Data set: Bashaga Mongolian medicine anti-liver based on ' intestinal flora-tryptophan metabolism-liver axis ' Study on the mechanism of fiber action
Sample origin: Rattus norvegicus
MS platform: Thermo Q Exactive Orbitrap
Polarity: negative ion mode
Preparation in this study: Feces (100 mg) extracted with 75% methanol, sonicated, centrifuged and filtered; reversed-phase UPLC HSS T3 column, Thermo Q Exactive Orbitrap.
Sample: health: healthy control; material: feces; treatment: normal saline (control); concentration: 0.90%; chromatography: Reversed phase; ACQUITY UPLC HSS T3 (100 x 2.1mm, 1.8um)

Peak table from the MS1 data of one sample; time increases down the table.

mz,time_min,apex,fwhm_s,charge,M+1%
324.094,1.37,1.8e6,10,-,-
182.996,1.37,1.5e6,8,-,-
113.023,1.37,1.4e6,17,1,7
155.001,1.37,1.4e6,10,-,-
136.891,1.37,1.3e6,12,-,-
275.907,1.37,1.3e6,6,-,-
241.002,1.37,1.2e6,17,1,6
119.034,1.37,1.2e6,19,-,-
211.001,1.37,1.2e6,8,-,-
149.044,1.37,1.1e6,15,-,-
222.991,1.37,1.0e6,8,-,-
315.014,1.37,1.0e6,8,-,-
131.034,1.37,9.5e5,19,-,-
259.013,1.37,8.7e5,10,-,-
267.944,1.37,7.4e5,12,-,-
394.021,1.37,6.8e5,6,-,-
138.970,1.37,6.7e5,6,-,-
153.868,1.37,6.0e5,8,-,-
170.996,1.37,5.9e5,8,-,-
210.991,1.37,5.5e5,10,-,-
377.086,1.40,3.3e7,8,1,13
116.927,1.40,7.5e6,122,-,-
227.023,1.40,2.7e6,12,-,-
437.097,1.40,1.8e6,8,-,-
139.006,1.40,1.2e6,8,-,-
453.102,1.40,1.1e6,10,-,-
117.927,1.40,8.8e5,47,-,-
209.012,1.40,8.6e5,15,-,-
179.001,1.40,7.3e5,8,-,-
465.974,1.40,5.2e5,10,-,-
387.114,1.44,1.3e7,13,1,15
161.045,1.44,1.2e7,13,1,6
179.055,1.44,6.7e6,19,1,6
683.225,1.44,4.1e6,6,1,25
308.099,1.44,3.4e6,10,-,-
431.104,1.44,2.6e6,10,1,15
736.136,1.44,2.3e6,8,1,24
459.045,1.44,1.9e6,13,-,-
484.016,1.44,1.8e6,13,1,18
101.023,1.44,1.8e6,15,-,-
281.088,1.44,1.5e6,13,1,10
300.039,1.44,1.5e6,10,1,10
488.162,1.44,1.5e6,6,-,-
263.077,1.44,1.4e6,13,1,9
143.034,1.44,1.3e6,15,-,-
441.034,1.44,1.3e6,13,1,19
516.205,1.44,1.2e6,6,-,-
439.087,1.44,1.1e6,8,-,-
439.076,1.44,8.9e5,13,1,20
517.141,1.44,7.9e5,13,-,-
535.151,1.44,7.3e5,8,-,-
481.123,1.44,6.3e5,6,-,-
341.109,1.47,1.6e7,13,1,14
221.066,1.47,4.7e6,13,1,8
185.021,1.47,1.6e6,13,1,3
527.138,1.47,1.5e6,8,-,-
447.136,1.47,1.3e6,6,-,-
404.105,1.51,1.4e7,15,1,14
549.167,1.51,9.8e6,11,1,22
503.162,1.51,5.9e6,11,1,19
539.139,1.51,1.8e6,13,1,23
621.097,1.51,1.7e6,11,1,29
283.078,1.51,1.5e6,13,1,8
235.046,1.51,1.5e6,9,1,8
665.215,1.51,1.4e6,11,1,28
357.104,1.51,1.3e6,11,1,13
194.996,1.51,1.1e6,8,-,-
579.178,1.51,1.1e6,8,-,-
519.157,1.51,1.0e6,11,1,21
217.083,1.51,9.2e5,13,-,-
417.125,1.51,8.7e5,10,-,-
311.099,1.51,8.3e5,11,1,15
711.220,1.51,8.2e5,9,1,26
383.120,1.51,8.2e5,15,1,16
425.130,1.51,7.3e5,9,1,14
601.130,1.51,7.0e5,13,-,-
440.026,1.51,6.9e5,13,-,-
307.072,1.51,6.6e5,9,-,-
262.057,1.51,6.1e5,11,-,-
274.105,1.51,6.1e5,11,-,-
207.050,1.51,6.0e5,8,-,-
282.029,1.51,5.5e5,13,-,-
443.141,1.51,5.5e5,15,1,20
237.061,1.51,5.4e5,19,-,-
486.032,1.51,5.1e5,13,-,-
252.018,1.51,5.1e5,11,-,-
566.157,1.54,4.5e6,17,1,21
177.040,1.54,1.4e6,11,-,-
374.094,1.54,9.3e5,13,1,15
243.899,1.97,2.4e6,30,-,-
197.807,2.01,1.0e6,32,1,3
245.895,2.01,9.1e5,30,-,-
222.830,2.01,8.7e5,30,-,-
224.827,2.01,8.3e5,30,1,3
195.810,2.01,8.1e5,32,-,-
117.927,2.01,6.5e5,80,-,-
249.849,2.01,6.0e5,25,-,-
134.046,2.11,5.7e6,11,1,5
206.996,2.11,1.6e6,6,1,7
243.062,2.11,1.1e6,9,1,9
